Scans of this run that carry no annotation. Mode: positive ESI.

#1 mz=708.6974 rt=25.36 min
409.4095,3.4 411.4526,3.1 523.4836,8.0 551.6327,4.0 632.7070,47.9 648.5258,7.1 649.3895,3.8 650.6880,100.0 652.0274,4.7 662.5797,4.1 663.5477,26.0 689.7123,3.3 690.7053,28.4 691.6583,15.1

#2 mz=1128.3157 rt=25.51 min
149.0450,73.6 221.0845,100.0 225.0430,68.4 239.0949,31.4 281.0512,76.1 282.0515,23.8 285.0094,43.2 299.0618,64.5 341.0179,75.9 342.0177,29.5 355.0703,92.1 356.0706,40.9 359.0285,54.3 360.0297,26.1

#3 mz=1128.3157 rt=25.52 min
149.0450,65.9 221.0846,95.2 225.0431,58.5 239.0952,29.5 266.9992,21.3 281.0512,76.8 285.0097,42.6 299.0620,62.3 341.0181,80.4 355.0703,100.0 359.0288,64.1 400.9850,21.9 415.0370,26.8 429.0886,19.7

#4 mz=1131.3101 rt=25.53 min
149.0450,89.2 221.0846,100.0 225.0433,68.3 239.0948,33.5 281.0514,75.3 282.0509,38.2 285.0100,40.5 299.0620,60.4 341.0178,62.5 342.0190,36.2 355.0702,66.0 356.0715,41.7 357.0692,35.4 359.0284,49.4

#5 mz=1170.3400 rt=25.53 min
560.5921,24.7 809.9258,26.4 915.3458,41.9 979.9657,26.6 996.1048,30.5 1072.7673,35.3 1082.0721,24.5 1085.8005,34.1 1116.2841,47.7 1136.2264,31.7 1139.0042,39.7 1145.8527,26.8 1152.3654,48.8 1153.2727,100.0

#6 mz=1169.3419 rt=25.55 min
505.4402,29.8 796.8607,32.7 799.8625,42.5 800.7325,33.3 805.0336,43.0 926.2715,49.1 1068.7869,24.4 1109.0223,47.6 1109.6852,25.1 1112.1022,35.9 1126.1155,38.1 1133.6516,32.3 1150.7382,50.5 1151.5077,100.0

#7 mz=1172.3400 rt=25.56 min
395.3617,37.2 497.2368,15.0 593.0328,33.1 732.8658,16.1 804.7875,34.9 836.7375,51.3 838.7798,53.7 920.9359,61.0 968.9794,24.8 1078.1997,30.1 1112.3433,28.8 1129.5155,76.5 1141.0264,87.7 1154.5891,100.0

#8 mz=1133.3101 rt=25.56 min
149.0450,100.0 221.0844,98.3 222.0846,47.5 225.0432,68.7 281.0512,73.8 282.0519,52.5 283.0482,54.1 285.0096,46.3 299.0619,52.0 341.0178,54.5 343.0154,60.9 355.0703,66.0 356.0706,59.5 357.0673,67.6

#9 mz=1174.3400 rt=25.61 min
576.3233,65.8 775.9100,51.2 795.9063,62.3 829.8762,54.7 875.7846,36.8 915.8013,49.7 956.0066,39.9 997.2137,49.1 1078.3083,43.0 1114.1742,41.9 1137.2430,41.6 1142.3177,79.4 1155.3522,100.0 1156.9073,81.6

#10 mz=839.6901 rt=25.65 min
518.4982,13.5 519.4705,16.7 520.4616,23.2 541.4327,18.5 542.4619,30.6 545.5150,14.9 546.4866,27.8 574.5207,10.8 596.5329,21.1 780.6857,10.1 792.5546,12.2 804.6586,12.9 821.8149,12.2 822.7507,100.0

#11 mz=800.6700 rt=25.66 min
485.4357,12.4 501.4878,27.0 502.4836,28.5 503.4819,19.0 525.4713,12.2 526.5229,30.7 527.5127,24.8 528.4883,9.0 575.6636,29.8 576.6474,100.0 577.6075,81.9 599.5821,9.1 782.8401,9.5 783.7803,19.8

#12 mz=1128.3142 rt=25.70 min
149.0450,76.2 221.0844,100.0 225.0431,70.5 239.0954,32.2 281.0512,78.3 285.0103,35.8 299.0620,64.6 341.0182,79.9 344.9767,15.5 355.0706,95.6 359.0285,73.3 400.9848,21.2 415.0363,34.1 429.0908,20.4

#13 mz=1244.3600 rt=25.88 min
563.4393,24.9 635.5268,15.4 700.4697,20.8 896.9485,38.2 1086.5662,30.6 1108.0764,100.0 1129.9478,32.0 1169.9348,24.9 1184.3280,29.0 1197.8009,41.5 1205.8157,27.1 1206.9550,92.6 1208.9640,17.5 1226.7104,93.8

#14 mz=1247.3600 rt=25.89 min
380.3382,26.7 689.4765,25.7 712.6044,26.4 975.7193,44.9 1036.9329,35.4 1047.2706,24.9 1118.0791,49.2 1153.5186,31.9 1159.4086,57.7 1163.0536,85.1 1185.8527,71.7 1188.4614,44.0 1211.5215,40.9 1229.3745,100.0

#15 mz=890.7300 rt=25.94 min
545.5054,9.4 569.5413,10.3 571.5459,11.9 577.5894,23.8 591.6112,43.4 593.5648,18.3 595.5750,32.7 597.5779,29.3 603.6232,6.8 617.6006,39.1 619.5656,4.5 855.7922,6.2 873.2200,8.6 873.8556,100.0

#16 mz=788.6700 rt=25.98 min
459.3921,27.8 467.4677,88.4 485.4093,25.0 486.4402,52.7 487.4426,62.2 488.4265,67.2 489.4235,45.6 515.4684,46.8 521.5268,55.9 575.5646,34.4 577.5654,35.9 606.6369,43.3 607.6243,55.7 771.7643,100.0

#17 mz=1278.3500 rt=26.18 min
280.9961,33.1 282.0751,10.0 324.9367,11.1 340.9895,28.7 355.0408,100.0 356.0470,36.9 357.0190,25.0 429.0443,83.6 430.1009,40.9 431.1172,30.7 503.0665,46.8 504.1575,28.4 505.2084,26.4 1261.2023,30.4

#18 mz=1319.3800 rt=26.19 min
481.2733,14.2 689.5330,25.3 750.3983,8.4 951.5033,13.2 1008.0018,9.1 1115.7152,63.5 1128.3829,20.1 1131.3899,20.9 1203.1477,100.0 1207.1122,9.9 1253.1484,25.2 1257.1365,52.8 1261.0968,64.8 1300.9556,67.1

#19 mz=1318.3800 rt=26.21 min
563.2336,44.1 809.9605,31.4 903.2775,33.4 922.9296,47.8 974.0497,36.9 1146.3942,25.3 1160.3010,45.2 1222.4375,65.6 1244.1709,53.4 1255.6880,37.9 1267.2007,35.2 1281.0920,33.8 1300.2000,83.8 1301.4038,100.0

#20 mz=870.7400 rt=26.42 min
571.5459,4.3 572.5510,11.8 573.5580,15.8 574.5712,11.6 575.5778,12.2 597.6083,4.0 598.5959,13.8 599.5713,16.6 600.6623,2.4 601.5837,2.1 835.8275,6.6 853.0869,17.4 853.8420,100.0

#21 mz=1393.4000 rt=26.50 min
364.3398,60.4 421.1554,100.0 552.0072,53.5 926.1163,76.5 1155.1128,86.6 1276.3126,75.6 1333.0059,62.4 1335.0397,65.0 1337.6431,57.1 1348.3647,89.9 1357.2438,66.6 1359.1331,74.9 1375.2722,60.7 1376.0702,53.2

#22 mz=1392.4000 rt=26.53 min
821.7874,33.8 953.7927,44.3 1220.1200,36.9 1261.2195,39.9 1285.1366,56.6 1290.0585,49.5 1303.9047,34.6 1318.4856,34.6 1333.6782,100.0 1358.4387,49.8 1361.8823,56.4 1374.3251,60.5 1375.1476,34.6 1378.1443,54.0

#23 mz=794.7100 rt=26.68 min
493.4933,35.4 494.4935,85.3 495.5132,80.3 520.5780,47.0 521.5536,72.2 522.5705,100.0 523.5532,94.6 548.5736,50.6 549.5679,64.6 550.5904,33.3 551.5834,40.6 576.6059,36.8 577.6162,43.5 777.8440,65.8

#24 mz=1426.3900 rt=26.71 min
325.0865,14.7 341.0969,32.8 342.0328,9.4 343.1124,8.9 355.0620,69.0 356.0659,27.5 357.0832,16.7 358.9396,9.3 429.0901,100.0 430.1641,46.8 431.0533,21.5 503.1478,47.7 504.1587,24.4 505.1276,18.8

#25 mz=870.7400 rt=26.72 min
548.6019,13.2 549.5730,25.1 550.5889,37.9 551.5866,32.4 570.5760,34.1 571.5626,31.0 575.6086,18.8 576.6099,33.8 577.6035,30.1 597.5713,14.5 598.5887,22.6 599.5751,25.8 853.0469,14.8 853.8499,100.0

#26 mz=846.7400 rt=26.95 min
546.5279,4.4 547.5336,6.8 548.6000,6.4 549.5812,18.7 550.5692,29.6 551.5533,28.7 572.5592,13.7 573.5630,20.9 574.5510,10.6 575.5687,14.4 600.5715,5.4 601.5936,9.4 811.8292,15.0 829.7735,100.0

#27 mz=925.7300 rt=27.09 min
577.5773,9.8 597.5607,30.9 602.5807,8.5 603.5938,7.6 621.5463,16.9 624.5891,7.6 625.5765,14.1 626.5825,10.0 627.5860,11.3 645.5375,16.7 653.6928,8.7 669.5628,31.1 907.8176,100.0 908.8141,49.9

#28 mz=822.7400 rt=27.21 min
521.5300,26.2 522.5287,79.8 523.4973,85.9 547.5294,14.7 548.5218,49.0 549.5384,81.4 550.5519,84.2 551.5469,100.0 576.6031,35.2 577.5620,49.8 578.5751,12.9 579.5674,15.6 605.6075,14.6 805.8402,67.2

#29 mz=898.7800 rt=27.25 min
575.6083,21.4 576.6390,55.8 577.6077,53.5 578.6417,31.2 579.6180,24.6 597.5950,10.3 598.5977,32.9 599.5817,32.0 604.6487,14.9 605.6567,12.2 624.6108,15.4 625.6177,18.1 880.8989,22.1 881.8849,100.0

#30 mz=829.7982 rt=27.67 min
95.0854,7.6 109.1010,3.9 123.1168,3.6 135.1167,2.6 225.2216,12.2 272.2967,7.0 299.2586,3.4 523.4725,44.1 570.5474,100.0

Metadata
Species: Homo sapiens
MS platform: LTQ Velos ETD
Material: blood plasma
Clinical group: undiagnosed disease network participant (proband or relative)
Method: LC-MS/MS lipidomics, positive mode
Project: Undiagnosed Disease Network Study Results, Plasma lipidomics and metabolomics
